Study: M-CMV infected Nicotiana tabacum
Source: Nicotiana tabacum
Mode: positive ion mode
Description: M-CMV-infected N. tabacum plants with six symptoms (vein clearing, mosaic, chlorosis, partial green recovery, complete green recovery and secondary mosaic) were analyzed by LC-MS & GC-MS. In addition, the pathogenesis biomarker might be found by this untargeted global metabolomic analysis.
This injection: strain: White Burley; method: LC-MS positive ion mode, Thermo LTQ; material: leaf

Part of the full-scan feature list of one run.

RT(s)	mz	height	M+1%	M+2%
367	185.1	3.6e4	-	-
367	297.2	2.3e4	-	-
367	937.0	1.4e4	-	-
367	409.4	4.6e4	-	-
367	620.8	3.3e4	37	-
367	696.7	3.2e4	57	-
367	879.7	3.2e4	-	-
367	416.4	3.2e4	-	-
367	265.1	3.1e4	-	-
367	864.8	3.1e4	-	-
367	454.2	2.2e4	-	-
367	433.4	2.2e4	38	-
367	153.2	2.0e4	-	-
367	440.3	1.9e4	-	-
367	479.6	1.8e4	-	-
367	459.4	1.7e4	-	-
367	840.6	1.4e4	-	-
367	495.4	1.3e4	-	-
367	551.3	1.3e4	-	-
367	894.6	1.1e4	-	-
367	889.8	1.1e4	-	-
367	688.8	1.1e4	-	-
367	496.1	8.9e3	-	-
368	695.2	3.5e4	-	-
368	903.9	3.3e4	-	-
368	426.3	2.4e4	35	18
368	824.5	2.2e4	-	-
368	780.4	1.9e4	-	-
368	485.2	1.3e4	-	-
368	882.7	1.1e4	-	-
368	567.6	1.1e4	-	-
368	574.4	1.0e4	-	-
368	832.9	1.0e4	-	-
368	939.9	9.3e3	87	-
368	483.4	9.2e3	-	-
369	918.9	1.1e4	-	-
369	897.9	8.6e3	-	-
369	945.0	1.8e4	60	-
369	839.3	1.3e4	-	-
369	955.7	1.0e4	-	-
